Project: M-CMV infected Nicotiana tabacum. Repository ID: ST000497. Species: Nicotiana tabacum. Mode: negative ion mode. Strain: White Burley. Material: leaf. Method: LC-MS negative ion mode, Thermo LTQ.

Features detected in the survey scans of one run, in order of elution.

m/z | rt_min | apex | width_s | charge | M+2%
819.1 | 2.45 | 4.0e3 | 2 | 1 | -
367.0 | 2.45 | 9.8e2 | 2 | - | -
387.0 | 2.45 | 7.4e2 | 4 | - | -
420.4 | 2.45 | 7.1e2 | 9 | - | -
240.0 | 2.45 | 5.2e2 | 4 | - | -
361.1 | 2.46 | 2.4e3 | 4 | 1 | -
297.3 | 2.46 | 1.5e3 | 4 | - | -
781.2 | 2.46 | 1.1e3 | 4 | - | -
334.1 | 2.47 | 1.0e3 | 3 | - | -
514.4 | 2.47 | 9.4e2 | 5 | - | -
320.2 | 2.47 | 6.7e2 | 4 | - | -
537.3 | 2.47 | 6.7e2 | 6 | 1 | -
319.3 | 2.47 | 5.4e2 | 3 | - | -
515.0 | 2.48 | 3.4e3 | 3 | 1 | -
327.1 | 2.48 | 8.2e2 | 3 | - | -
533.1 | 2.48 | 7.2e2 | 5 | - | -
328.2 | 2.48 | 5.6e2 | 8 | - | -
518.2 | 2.48 | 5.5e2 | 3 | - | -
453.0 | 2.48 | 5.0e2 | 4 | - | -
350.3 | 2.49 | 2.2e3 | 3 | - | -
397.2 | 2.49 | 1.7e3 | 3 | - | -
375.2 | 2.49 | 1.1e3 | 2 | - | -
349.1 | 2.49 | 3.4e3 | 2 | - | -
352.1 | 2.49 | 2.8e3 | 3 | 1 | -
265.1 | 2.49 | 9.6e2 | 5 | - | -
391.0 | 2.49 | 5.0e2 | 13 | - | -
417.4 | 2.50 | 1.6e3 | 4 | 1 | -
430.1 | 2.51 | 4.0e3 | 2 | 1 | -
493.1 | 2.51 | 1.5e3 | 2 | 1 | -
429.4 | 2.51 | 8.2e2 | 3 | - | -
466.2 | 2.51 | 7.5e2 | 4 | - | -
521.2 | 2.52 | 2.0e3 | 2 | 1 | -
356.1 | 2.52 | 1.6e3 | 3 | - | -
465.3 | 2.53 | 5.0e2 | 3 | - | -
244.9 | 2.54 | 7.6e2 | 21 | - | -
316.9 | 2.54 | 6.2e2 | 10 | - | -
344.2 | 2.54 | 4.5e3 | 2 | 1 | -
439.2 | 2.54 | 5.3e2 | 6 | - | -
367.2 | 2.55 | 3.9e3 | 3 | - | -
111.3 | 2.55 | 2.0e3 | 4 | - | -
261.2 | 2.55 | 1.7e3 | 3 | - | -
251.0 | 2.55 | 1.3e3 | 16 | - | -
366.4 | 2.55 | 9.2e2 | 3 | - | -
223.1 | 2.55 | 8.3e2 | 5 | - | -
368.1 | 2.56 | 2.7e3 | 2 | 1 | -
433.2 | 2.56 | 1.6e3 | 3 | - | -
361.2 | 2.56 | 1.1e3 | 3 | - | -
125.1 | 2.57 | 4.0e3 | 3 | - | -
365.2 | 2.57 | 1.3e3 | 2 | - | -
320.1 | 2.57 | 1.1e3 | 3 | - | -
236.2 | 2.58 | 9.5e2 | 4 | - | -
285.2 | 2.58 | 6.9e2 | 13 | - | -
686.4 | 2.58 | 5.2e2 | 7 | - | -
499.3 | 2.59 | 2.1e3 | 3 | 1 | -
219.1 | 2.59 | 1.7e3 | 8 | - | -
403.2 | 2.60 | 1.4e3 | 3 | - | -
419.3 | 2.60 | 1.2e3 | 2 | - | -
291.2 | 2.60 | 8.9e2 | 4 | - | -
479.0 | 2.60 | 5.4e2 | 9 | - | -
405.1 | 2.60 | 2.1e3 | 4 | - | -
214.1 | 2.61 | 1.3e3 | 3 | - | -
553.2 | 2.61 | 8.4e2 | 4 | 1 | -
331.2 | 2.61 | 6.6e2 | 8 | - | -
364.2 | 2.61 | 6.4e2 | 6 | - | -
215.1 | 2.62 | 1.1e3 | 5 | - | -
404.5 | 2.62 | 8.4e2 | 5 | - | -
372.4 | 2.62 | 6.8e2 | 6 | - | -
464.1 | 2.62 | 6.6e2 | 3 | - | -
429.1 | 2.62 | 5.8e2 | 6 | - | -
371.2 | 2.63 | 1.6e3 | 3 | - | -
375.2 | 2.63 | 7.0e2 | 5 | - | -
96.1 | 2.64 | 1.2e3 | 10 | - | -
523.3 | 2.64 | 9.0e2 | 3 | 1 | -
252.0 | 2.64 | 8.8e2 | 3 | - | -
355.2 | 2.64 | 6.5e2 | 7 | - | -
278.3 | 2.64 | 5.2e2 | 7 | - | -
311.1 | 2.65 | 9.7e2 | 2 | - | -
350.1 | 2.65 | 1.5e3 | 3 | - | -
335.2 | 2.65 | 1.4e3 | 3 | - | -
435.4 | 2.65 | 8.8e2 | 4 | - | -
430.2 | 2.65 | 8.2e2 | 2 | - | -
258.2 | 2.65 | 7.6e2 | 5 | - | -
525.5 | 2.65 | 6.0e2 | 5 | - | -
90.3 | 2.66 | 3.7e3 | 7 | - | -
243.1 | 2.66 | 2.4e3 | 2 | - | -
526.2 | 2.66 | 2.3e3 | 2 | 1 | 16
487.3 | 2.66 | 1.4e3 | 3 | 1 | -
349.1 | 2.66 | 1.0e3 | 2 | - | -
301.2 | 2.66 | 7.7e2 | 4 | - | -
409.1 | 2.66 | 6.1e2 | 3 | - | -
463.2 | 2.66 | 5.4e2 | 8 | - | -
467.2 | 2.67 | 3.3e3 | 2 | 1 | 18
365.2 | 2.67 | 1.5e3 | 3 | - | -
460.6 | 2.67 | 7.2e2 | 5 | - | -
314.2 | 2.67 | 5.1e2 | 8 | - | -
254.5 | 2.68 | 1.9e3 | 31 | - | -
341.1 | 2.68 | 1.0e3 | 2 | - | -
354.4 | 2.68 | 9.2e2 | 4 | - | -
481.1 | 2.68 | 7.5e2 | 3 | - | -
359.1 | 2.68 | 6.6e2 | 2 | - | -
358.3 | 2.68 | 6.0e2 | 5 | - | -
465.1 | 2.69 | 1.3e3 | 3 | 1 | -
431.2 | 2.69 | 1.1e3 | 2 | - | -
407.2 | 2.69 | 1.0e3 | 3 | - | -
357.2 | 2.69 | 7.3e2 | 4 | - | -
434.4 | 2.69 | 5.0e2 | 2 | - | -
432.2 | 2.70 | 5.2e2 | 3 | - | -
236.2 | 2.70 | 1.7e3 | 3 | - | -
619.0 | 2.70 | 9.3e2 | 3 | 1 | -
271.1 | 2.71 | 1.2e3 | 3 | - | -
324.3 | 2.71 | 8.8e2 | 3 | - | -
305.1 | 2.71 | 7.1e2 | 3 | - | -
415.1 | 2.72 | 1.4e3 | 3 | 1 | -
228.2 | 2.72 | 9.0e2 | 17 | - | -
475.4 | 2.72 | 7.8e2 | 4 | - | -
315.3 | 2.72 | 5.9e2 | 3 | - | -
356.8 | 2.72 | 5.8e2 | 6 | - | -
417.3 | 2.73 | 1.5e3 | 3 | 1 | -
345.1 | 2.73 | 1.1e3 | 4 | 1 | -
316.3 | 2.73 | 5.3e2 | 4 | - | -
450.2 | 2.74 | 4.3e3 | 2 | 1 | -
389.3 | 2.74 | 2.9e3 | 4 | 1 | 21
517.1 | 2.74 | 1.2e3 | 2 | - | -
317.4 | 2.74 | 6.0e2 | 9 | - | -
761.4 | 2.74 | 5.5e2 | 4 | - | -
243.1 | 2.75 | 2.6e3 | 2 | - | -
236.7 | 2.75 | 2.0e3 | 30 | 1 | -
258.9 | 2.75 | 8.9e2 | 12 | - | -
526.7 | 2.75 | 6.7e2 | 5 | - | -
535.3 | 2.75 | 6.2e2 | 7 | - | -
111.2 | 2.75 | 2.1e3 | 4 | - | -
207.0 | 2.75 | 1.5e3 | 14 | - | -
471.1 | 2.75 | 1.3e3 | 3 | - | -
347.1 | 2.76 | 4.3e3 | 2 | 1 | -
435.9 | 2.76 | 1.0e3 | 3 | 1 | 28
291.2 | 2.76 | 9.9e2 | 2 | - | -
189.1 | 2.76 | 7.3e2 | 25 | - | -
392.2 | 2.76 | 7.0e2 | 3 | - | -
160.2 | 2.77 | 1.0e3 | 7 | - | -
521.2 | 2.77 | 7.6e2 | 4 | 1 | -
500.9 | 2.77 | 6.6e2 | 3 | - | -
367.2 | 2.78 | 3.4e3 | 4 | 1 | -
472.3 | 2.78 | 3.3e3 | 2 | 1 | -
683.1 | 2.78 | 2.3e3 | 3 | 1 | -
303.1 | 2.78 | 1.3e3 | 3 | - | -
586.2 | 2.78 | 5.0e2 | 5 | - | -
413.1 | 2.78 | 5.0e2 | 7 | - | -
441.2 | 2.79 | 1.1e3 | 3 | 1 | -
549.3 | 2.79 | 7.7e2 | 2 | - | -
749.1 | 2.79 | 5.5e2 | 2 | - | -
428.0 | 2.79 | 5.4e2 | 7 | - | -
462.4 | 2.80 | 9.8e2 | 4 | - | -
287.0 | 2.80 | 5.3e2 | 15 | - | -
266.4 | 2.80 | 5.1e2 | 4 | - | -
514.8 | 2.81 | 9.3e2 | 3 | - | -
697.0 | 2.81 | 4.2e3 | 2 | 1 | -
293.1 | 2.81 | 1.2e3 | 3 | - | -
515.1 | 2.81 | 1.1e3 | 5 | - | -
467.2 | 2.81 | 8.2e2 | 5 | - | -
267.0 | 2.81 | 6.9e2 | 19 | - | -
547.2 | 2.81 | 5.2e2 | 10 | - | -
719.3 | 2.81 | 4.9e2 | 3 | - | -
203.1 | 2.82 | 1.5e3 | 5 | - | -
250.3 | 2.82 | 1.5e3 | 16 | - | -
379.1 | 2.82 | 1.4e3 | 2 | 1 | -
453.3 | 2.83 | 6.6e2 | 6 | - | -
317.2 | 2.83 | 5.4e2 | 9 | - | -
194.1 | 2.84 | 6.4e2 | 12 | - | -
507.3 | 2.84 | 6.1e2 | 6 | 1 | -
536.4 | 2.85 | 5.5e2 | 4 | - | -
372.3 | 2.85 | 5.2e2 | 14 | - | -
303.2 | 2.86 | 2.9e3 | 2 | - | -
100.1 | 2.86 | 2.2e3 | 269 | - | -
807.3 | 2.86 | 1.1e3 | 2 | 1 | -
412.3 | 2.86 | 5.7e2 | 4 | - | -
263.1 | 2.86 | 1.7e3 | 3 | - | -
702.5 | 2.86 | 7.5e2 | 3 | - | -
473.9 | 2.86 | 7.3e2 | 2 | - | -
273.1 | 2.86 | 7.0e2 | 3 | - | -
819.1 | 2.87 | 3.6e3 | 2 | 1 | -
837.1 | 2.87 | 3.1e3 | 2 | 1 | -
251.0 | 2.87 | 1.2e3 | 6 | - | -
305.0 | 2.87 | 1.1e3 | 3 | - | -
408.8 | 2.87 | 1.0e3 | 3 | 1 | -
836.3 | 2.87 | 8.8e2 | 4 | - | -
371.2 | 2.87 | 8.2e2 | 5 | - | -
190.2 | 2.87 | 8.0e2 | 30 | - | -
775.5 | 2.87 | 5.5e2 | 3 | - | -
295.2 | 2.87 | 5.0e2 | 4 | - | -
397.2 | 2.88 | 8.1e2 | 3 | - | -
418.2 | 2.88 | 8.1e2 | 3 | - | -
528.4 | 2.88 | 5.4e2 | 5 | - | -
370.6 | 2.88 | 5.2e2 | 4 | - | -
431.1 | 2.89 | 2.0e3 | 3 | 1 | -
386.3 | 2.89 | 1.3e3 | 6 | - | -
206.3 | 2.89 | 9.1e2 | 6 | - | -
387.1 | 2.90 | 4.0e3 | 3 | - | -
299.2 | 2.90 | 1.2e3 | 6 | - | -
450.2 | 2.90 | 6.5e2 | 3 | - | -
713.0 | 2.90 | 5.0e2 | 4 | - | -
